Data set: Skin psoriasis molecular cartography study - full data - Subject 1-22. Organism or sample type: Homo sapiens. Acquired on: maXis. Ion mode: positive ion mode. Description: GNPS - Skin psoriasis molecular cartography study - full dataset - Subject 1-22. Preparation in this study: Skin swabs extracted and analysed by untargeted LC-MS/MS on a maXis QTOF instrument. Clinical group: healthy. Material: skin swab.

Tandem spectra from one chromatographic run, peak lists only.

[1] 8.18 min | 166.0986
(124.0874 34.0)
(166.0967 100.0)

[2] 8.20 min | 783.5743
(137.0573 1.1)
(173.1290 1.2)
(209.1368 1.0)
(227.1276 2.5)
(281.1791 3.6)
(293.2157 1.2)
(301.1434 6.4)
(385.2531 1.3)
(393.2964 100.0)
(394.2998 22.5)
(395.3140 3.7)
(413.2660 61.2)
(414.2703 18.2)
(415.2847 1.4)
(495.3504 1.1)
(781.5065 1.4)

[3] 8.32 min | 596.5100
(115.0738 18.9)
(168.0341 13.3)
(169.0402 12.5)
(175.1333 16.4)
(177.1113 16.1)
(183.1086 19.2)
(254.2919 14.8)
(277.1525 19.2)
(311.2900 13.5)
(325.2822 17.1)
(371.1782 15.3)
(408.3745 12.8)
(579.4854 63.2)
(580.4904 32.2)
(593.3937 15.6)
(593.4294 15.6)
(594.4094 13.3)
(596.5022 100.0)

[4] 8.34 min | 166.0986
(109.0798 9.2)
(124.0868 48.7)
(148.0872 9.9)
(166.0957 100.0)

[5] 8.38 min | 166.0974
(120.0811 6.4)
(124.0870 36.5)
(125.0972 4.0)
(166.0956 100.0)

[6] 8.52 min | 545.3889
(117.0938 2.8)
(124.0864 7.5)
(125.0862 6.7)
(177.1086 2.7)
(185.1185 11.8)
(191.1802 2.9)
(265.0822 29.1)
(266.0874 6.9)
(295.2382 3.4)
(403.3135 2.8)
(405.2373 25.0)
(406.2446 7.3)
(413.3711 3.1)
(441.2887 3.1)
(442.2949 4.2)
(443.3062 3.2)
(509.4165 2.7)
(545.3910 100.0)

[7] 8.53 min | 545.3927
(101.0723 2.3)
(124.0866 3.2)
(125.0907 2.9)
(143.1103 1.9)
(185.1107 2.7)
(191.9019 2.1)
(211.1658 1.7)
(247.0731 3.1)
(265.0804 35.4)
(266.0881 3.3)
(391.2271 2.0)
(405.2390 22.9)
(406.2477 3.7)
(422.3412 1.8)
(442.3021 2.1)
(460.3983 1.9)
(543.3328 1.9)
(545.3946 100.0)

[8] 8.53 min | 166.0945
(124.0868 59.2)
(166.0981 100.0)

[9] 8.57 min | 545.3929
(124.0877 1.8)
(125.0703 0.6)
(132.0784 0.6)
(161.1341 0.5)
(185.1148 7.8)
(186.1187 1.4)
(265.0806 21.0)
(266.0852 3.6)
(279.1563 0.6)
(293.1661 0.5)
(405.2373 23.1)
(406.2426 3.7)
(407.2425 0.9)
(441.2997 0.8)
(442.2986 0.8)
(488.1557 0.6)
(543.4124 0.6)
(545.3948 100.0)

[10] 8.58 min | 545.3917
(120.9722 0.6)
(185.1147 5.5)
(186.1131 1.2)
(265.0815 18.2)
(266.0848 3.4)
(303.1927 0.5)
(405.2393 15.1)
(406.2404 2.4)
(407.2397 0.7)
(419.3163 0.5)
(441.3043 0.6)
(442.3043 0.8)
(445.2945 0.6)
(504.0371 0.5)
(543.4142 0.6)
(545.3945 100.0)

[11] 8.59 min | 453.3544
(91.0530 2.7)
(120.0805 1.8)
(139.1078 1.7)
(175.0148 21.6)
(176.0147 1.8)
(199.1635 2.0)
(216.1923 2.4)
(231.0954 1.0)
(244.2253 1.2)
(295.1907 2.2)
(315.1705 4.9)
(321.2595 1.4)
(355.7881 1.6)
(393.3242 2.0)
(395.3784 2.1)
(437.4121 1.5)
(451.2747 1.0)
(453.3574 100.0)

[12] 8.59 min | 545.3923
(167.0740 0.9)
(185.1152 7.3)
(186.1199 1.3)
(247.2184 1.0)
(247.2472 0.9)
(257.1507 0.9)
(265.0831 22.0)
(266.0849 1.9)
(266.1794 1.0)
(298.2795 0.8)
(305.1457 0.8)
(314.2797 0.7)
(405.2411 21.6)
(405.3372 1.0)
(406.2394 3.9)
(407.2532 1.0)
(407.2745 1.2)
(545.3963 100.0)

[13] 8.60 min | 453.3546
(117.0898 1.0)
(153.1286 0.9)
(167.1391 1.0)
(175.0175 16.1)
(176.0149 1.8)
(205.1956 1.0)
(239.0801 1.1)
(299.1854 1.0)
(315.1744 2.0)
(393.3326 1.2)
(394.3457 1.6)
(447.2761 0.9)
(450.3969 0.9)
(451.1344 1.0)
(451.2262 1.1)
(451.2606 1.1)
(451.3648 1.0)
(453.3547 100.0)

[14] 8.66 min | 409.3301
(177.0902 6.4)
(189.1646 5.8)
(211.1253 2.6)
(258.1618 5.3)
(301.1606 8.1)
(334.1404 5.6)
(349.2134 4.7)
(393.3519 5.1)
(407.1430 4.3)
(407.2158 4.1)
(407.3489 3.1)
(409.3295 100.0)

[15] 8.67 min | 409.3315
(332.1615 6.3)
(347.8161 5.6)
(350.3251 7.8)
(394.2397 10.7)
(409.3287 100.0)

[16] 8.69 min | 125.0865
(97.0370 4.1)
(125.0889 100.0)

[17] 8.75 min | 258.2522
(89.0616 71.8)
(101.0618 71.8)
(109.1036 72.9)
(129.1269 57.6)
(153.1308 68.2)
(177.1604 42.3)
(187.1761 55.3)
(199.1739 63.5)
(205.1498 100.0)
(241.1232 37.6)

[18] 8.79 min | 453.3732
(80.9487 55.0)
(95.0505 43.4)
(95.0797 43.4)
(123.1161 64.3)
(135.1181 48.8)
(137.1310 42.6)
(179.1836 64.3)
(180.1832 38.0)
(201.1649 68.2)
(203.1794 56.6)
(215.1803 82.1)
(243.2117 48.0)
(259.1642 53.5)
(261.1803 100.0)
(269.2181 37.2)
(275.2037 35.6)
(311.2303 35.6)
(450.3612 41.1)

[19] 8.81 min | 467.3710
(97.0290 1.5)
(109.0997 1.7)
(124.0872 1.3)
(175.0135 1.1)
(235.0896 1.1)
(260.9503 0.8)
(301.0749 1.4)
(308.2077 1.1)
(327.1605 1.7)
(365.3114 1.0)
(367.1981 1.0)
(405.2538 1.1)
(407.3552 1.3)
(408.3495 1.9)
(434.3286 1.2)
(450.3903 0.9)
(465.1702 1.0)
(467.3693 100.0)

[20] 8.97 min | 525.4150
(117.0944 3.6)
(181.0758 2.9)
(245.8465 1.4)
(263.2394 2.9)
(286.9885 2.7)
(319.2523 4.3)
(383.2829 3.0)
(387.1237 1.8)
(396.3025 1.6)
(422.1944 2.5)
(443.0640 2.8)
(465.3862 2.3)
(466.3900 4.7)
(468.3065 2.7)
(523.2762 2.3)
(523.3506 1.9)
(523.4304 2.9)
(525.4098 100.0)

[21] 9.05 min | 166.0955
(83.0590 3.2)
(124.0890 11.9)
(125.0735 7.0)
(149.0967 3.5)
(166.0968 100.0)

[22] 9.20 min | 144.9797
(85.0419 25.2)
(98.0619 9.2)
(104.0474 36.0)
(121.9673 76.5)
(131.9607 8.2)
(144.9808 100.0)

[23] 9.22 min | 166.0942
(107.0598 0.7)
(124.0850 11.4)
(125.0872 2.7)
(166.0965 100.0)

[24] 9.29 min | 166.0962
(124.0854 13.8)
(149.0878 4.0)
(151.0097 4.7)
(166.0992 100.0)

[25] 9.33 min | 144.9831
(85.0399 25.3)
(86.0423 14.9)
(121.9667 100.0)
(131.9618 8.5)
(144.9813 98.5)

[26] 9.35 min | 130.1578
(129.1159 13.7)
(130.0206 9.5)
(130.0630 11.8)
(130.0969 9.3)
(130.1573 100.0)

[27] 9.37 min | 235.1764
(86.0960 26.6)
(175.1236 10.9)
(176.1245 18.7)
(188.1201 11.9)
(207.0872 9.5)
(235.1785 100.0)

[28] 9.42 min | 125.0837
(107.0613 4.0)
(125.0833 100.0)

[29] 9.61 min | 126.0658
(125.0301 9.5)
(125.0859 91.9)
(126.0291 10.9)
(126.0661 100.0)
(126.0906 13.7)

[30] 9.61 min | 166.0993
(124.0877 32.9)
(125.0708 7.1)
(125.1005 2.7)
(166.0969 100.0)
